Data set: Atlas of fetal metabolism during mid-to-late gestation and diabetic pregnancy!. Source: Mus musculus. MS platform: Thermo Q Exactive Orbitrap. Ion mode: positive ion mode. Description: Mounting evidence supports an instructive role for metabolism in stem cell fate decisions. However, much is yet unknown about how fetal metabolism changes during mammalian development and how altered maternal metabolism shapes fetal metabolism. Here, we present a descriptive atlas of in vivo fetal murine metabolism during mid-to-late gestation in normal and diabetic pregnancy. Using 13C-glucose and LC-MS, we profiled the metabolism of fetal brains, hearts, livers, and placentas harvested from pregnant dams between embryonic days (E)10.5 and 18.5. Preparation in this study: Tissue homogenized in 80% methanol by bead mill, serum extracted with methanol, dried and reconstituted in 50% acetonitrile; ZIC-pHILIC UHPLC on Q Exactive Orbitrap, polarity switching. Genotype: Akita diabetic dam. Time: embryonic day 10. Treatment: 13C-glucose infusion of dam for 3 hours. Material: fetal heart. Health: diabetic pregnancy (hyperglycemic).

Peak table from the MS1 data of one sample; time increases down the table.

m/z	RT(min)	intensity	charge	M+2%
180.9041	10.16	8.1e3	-	-
195.9686	10.16	7.7e3	-	-
382.8836	10.16	7.3e3	-	-
144.9276	10.16	7.1e3	-	-
302.9171	10.16	6.9e3	-	-
280.9841	10.16	6.7e3	-	-
340.0810	10.22	9.6e4	1	-
313.0642	10.22	6.6e4	-	-
192.0506	10.22	6.0e4	-	-
220.9254	10.22	2.9e4	-	-
395.0869	10.22	1.8e4	-	-
362.0628	10.22	1.8e4	-	-
329.0382	10.22	1.6e4	-	-
410.0315	10.22	1.3e4	-	-
128.9538	10.22	1.2e4	-	-
354.0359	10.22	1.1e4	-	-
244.0338	10.22	1.1e4	-	-
183.9750	10.22	1.1e4	-	-
278.8809	10.22	9.1e3	-	-
319.8985	10.22	8.4e3	-	-
236.9950	10.22	8.3e3	-	-
312.0802	10.22	6.3e3	-	-
162.9293	10.22	6.0e3	-	-
291.0687	10.22	5.9e3	-	-
142.1229	10.22	5.6e3	-	-
103.0872	10.22	5.4e3	-	-
254.1613	10.27	1.9e4	-	-
394.1459	10.27	1.3e4	-	-
200.1839	10.27	7.9e3	-	-
746.0977	10.27	7.0e3	-	-
154.0865	10.27	6.4e3	-	-
306.0934	10.33	1.7e4	-	-
199.1695	10.33	1.1e4	-	-
249.1964	10.33	1.1e4	-	-
151.0868	10.33	8.9e3	-	-
139.0504	10.33	8.4e3	-	-
333.0865	10.33	8.2e3	-	-
158.1654	10.33	8.1e3	-	-
198.1238	10.33	7.0e3	-	-
104.0828	10.33	6.8e3	-	-
200.1285	10.33	6.5e3	-	-
297.2904	10.33	6.3e3	-	-
198.1493	10.33	6.0e3	-	-
161.0923	10.33	5.8e3	-	-
195.0655	10.33	5.6e3	-	-
118.1007	10.33	5.3e3	-	-
298.2743	10.33	5.3e3	-	-
164.1284	10.39	2.4e5	1	-
315.1586	10.39	1.2e5	1	-
257.1536	10.39	1.1e5	-	-
250.0512	10.39	8.7e4	-	-
212.1285	10.39	8.5e4	1	-
590.0900	10.39	7.7e4	1	-
212.0139	10.39	7.2e4	-	-
651.1125	10.39	6.8e4	1	-
657.1251	10.39	6.7e4	1	-
308.0820	10.39	6.0e4	-	-
238.0382	10.39	4.2e4	-	-
749.0823	10.39	3.7e4	1	-
382.2009	10.39	3.7e4	-	-
669.0797	10.39	3.6e4	1	44
70.5708	10.39	3.5e4	-	-
824.2480	10.39	2.9e4	-	-
444.0319	10.39	2.9e4	-	-
147.1130	10.39	2.3e4	-	-
146.1654	10.39	2.2e4	-	-
176.0922	10.39	2.0e4	-	-
277.1993	10.39	1.9e4	-	-
205.0862	10.39	1.8e4	-	-
178.0357	10.39	1.8e4	-	-
217.0070	10.39	1.5e4	-	-
273.9575	10.39	1.4e4	-	-
186.1240	10.39	1.4e4	-	-
673.0916	10.39	1.3e4	-	-
261.1213	10.39	1.3e4	-	-
156.9488	10.39	1.3e4	-	-
289.9351	10.39	1.3e4	-	-
771.0643	10.39	1.3e4	-	-
384.2211	10.39	9.2e3	-	-
243.1375	10.39	8.8e3	-	-
232.9849	10.39	8.7e3	-	-
99.0559	10.39	8.5e3	-	-
104.0429	10.39	8.5e3	-	-
116.1074	10.39	8.1e3	-	-
189.1234	10.39	8.1e3	-	-
342.1703	10.39	7.9e3	-	-
220.1823	10.39	7.8e3	-	-
236.1130	10.39	7.8e3	-	-
218.1389	10.39	7.7e3	-	-
423.1834	10.39	7.5e3	-	-
202.1075	10.39	7.2e3	-	-
184.1812	10.39	6.8e3	-	-
92.0712	10.39	6.6e3	-	-
215.1642	10.39	6.5e3	-	-
190.1443	10.39	6.2e3	-	-
225.1961	10.39	6.0e3	-	-
91.0543	10.39	6.0e3	-	-
370.2338	10.39	5.9e3	-	-
216.1961	10.39	5.8e3	-	-
112.0511	10.39	5.7e3	-	-
